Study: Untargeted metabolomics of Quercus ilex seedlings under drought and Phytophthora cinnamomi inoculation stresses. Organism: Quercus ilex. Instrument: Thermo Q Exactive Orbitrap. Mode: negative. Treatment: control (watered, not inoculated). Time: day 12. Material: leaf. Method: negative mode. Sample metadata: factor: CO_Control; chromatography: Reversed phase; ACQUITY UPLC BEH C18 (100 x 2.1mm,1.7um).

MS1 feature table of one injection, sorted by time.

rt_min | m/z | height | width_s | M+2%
6.25 | 503.1404 | 2.3e6 | 3 | -
6.25 | 743.2338 | 1.5e6 | 3 | -
6.25 | 697.1016 | 1.2e6 | 3 | -
6.25 | 771.1775 | 8.4e5 | 3 | -
6.26 | 597.1819 | 1.4e6 | 3 | -
6.26 | 635.2315 | 1.2e6 | 3 | -
6.26 | 605.2423 | 2.0e6 | 3 | -
6.26 | 461.1645 | 1.3e6 | 3 | -
6.26 | 387.0906 | 1.3e6 | 3 | 19
6.26 | 393.1765 | 9.0e5 | 4 | -
6.26 | 419.2283 | 9.0e5 | 3 | -
6.27 | 463.1800 | 1.9e6 | 6 | -
6.27 | 415.1586 | 1.1e6 | 3 | -
6.27 | 445.1479 | 8.7e5 | 3 | -
6.27 | 565.2496 | 8.4e5 | 3 | -
6.28 | 391.1607 | 2.9e6 | 4 | -
6.28 | 403.1605 | 1.2e6 | 4 | -
6.28 | 459.1483 | 4.3e6 | 4 | -
6.28 | 511.2393 | 2.6e6 | 4 | -
6.28 | 553.2290 | 1.3e6 | 3 | -
6.28 | 645.2760 | 1.2e6 | 3 | -
6.28 | 573.1220 | 1.1e6 | 3 | -
6.28 | 579.2274 | 9.3e5 | 4 | -
6.29 | 501.1964 | 6.2e6 | 6 | 3
6.29 | 365.1812 | 2.0e6 | 3 | -
6.29 | 509.1658 | 1.8e6 | 3 | -
6.29 | 459.1298 | 1.5e6 | 3 | -
6.29 | 591.0964 | 7.0e6 | 3 | 6
6.29 | 545.0907 | 4.1e6 | 3 | 7
6.29 | 955.2145 | 2.3e6 | 3 | 16
6.29 | 575.0801 | 1.7e6 | 3 | -
6.29 | 609.0548 | 1.2e6 | 3 | -
6.29 | 985.2250 | 1.1e6 | 3 | -
6.29 | 623.1934 | 9.8e5 | 3 | -
6.29 | 595.0395 | 8.8e5 | 3 | -
6.30 | 449.2026 | 2.9e6 | 4 | -
6.30 | 431.1556 | 1.9e6 | 4 | -
6.30 | 499.1432 | 1.4e6 | 3 | -
6.30 | 621.1068 | 1.4e6 | 3 | -
6.30 | 439.2909 | 1.2e6 | 6 | -
6.30 | 575.1018 | 1.1e6 | 3 | -
6.30 | 512.2029 | 9.8e5 | 3 | -
6.30 | 461.2027 | 5.5e6 | 3 | -
6.30 | 204.9462 | 5.2e6 | 3 | 66
6.30 | 287.1498 | 1.8e6 | 3 | -
6.30 | 445.1690 | 1.2e6 | 3 | -
6.31 | 491.0830 | 1.3e6 | 3 | -
6.31 | 113.9887 | 7.4e6 | 3 | -
6.31 | 555.2239 | 2.4e6 | 3 | -
6.31 | 417.0825 | 2.1e6 | 3 | -
6.31 | 405.1769 | 1.3e6 | 2 | -
6.31 | 229.1079 | 1.1e6 | 3 | -
6.32 | 183.1024 | 5.3e6 | 3 | -
6.32 | 563.2339 | 2.0e6 | 3 | 39
6.32 | 517.2279 | 1.9e6 | 3 | -
6.33 | 617.2447 | 4.0e6 | 4 | -
6.33 | 343.1394 | 2.1e6 | 3 | -
6.33 | 787.1722 | 7.3e6 | 3 | 11
6.33 | 249.0799 | 4.8e6 | 3 | 7
6.33 | 557.2391 | 3.6e6 | 4 | 10
6.33 | 521.2232 | 9.2e5 | 4 | -
6.33 | 583.2390 | 8.7e5 | 3 | -
6.34 | 441.1974 | 2.1e6 | 3 | -
6.34 | 585.2175 | 1.3e6 | 3 | -
6.34 | 475.2180 | 1.0e6 | 3 | -
6.34 | 481.2077 | 3.8e6 | 3 | -
6.34 | 419.1344 | 3.4e6 | 3 | -
6.34 | 383.1319 | 2.1e6 | 3 | -
6.34 | 432.1862 | 1.5e6 | 3 | -
6.34 | 595.2003 | 1.4e6 | 5 | -
6.34 | 657.2024 | 1.2e6 | 3 | -
6.34 | 463.1609 | 1.1e6 | 3 | -
6.35 | 467.1684 | 6.4e6 | 3 | 5
6.35 | 405.1675 | 5.6e6 | 3 | 31
6.35 | 527.2127 | 3.3e6 | 3 | -
6.35 | 533.1269 | 1.1e6 | 3 | -
6.35 | 257.0817 | 1.1e6 | 2 | -
6.35 | 514.1136 | 8.5e5 | 3 | -
6.35 | 501.1432 | 2.4e6 | 3 | -
6.35 | 487.1275 | 8.5e5 | 3 | -
6.36 | 130.9440 | 8.1e6 | 9 | -
6.36 | 583.3330 | 1.6e6 | 3 | -
6.36 | 571.2179 | 8.5e5 | 3 | -
6.37 | 241.1080 | 5.4e6 | 3 | -
6.37 | 551.2703 | 4.2e6 | 4 | 6
6.37 | 659.2348 | 1.9e6 | 3 | -
6.37 | 517.1705 | 9.1e5 | 3 | -
6.38 | 425.0148 | 9.9e5 | 3 | -
6.38 | 511.1813 | 2.8e6 | 3 | -
6.38 | 481.2288 | 1.8e6 | 4 | -
6.38 | 805.2919 | 1.3e6 | 3 | -
6.39 | 384.9349 | 3.9e6 | 5 | -
6.39 | 461.0724 | 3.3e6 | 3 | -
6.39 | 115.9205 | 2.3e6 | 16 | -
6.39 | 451.2184 | 1.9e6 | 4 | -
6.39 | 101.9336 | 1.6e6 | 70 | -
6.39 | 533.2233 | 1.3e6 | 3 | -
6.39 | 379.1970 | 1.0e6 | 5 | -
6.39 | 328.0247 | 3.1e6 | 3 | -
6.39 | 461.2027 | 2.9e6 | 3 | -
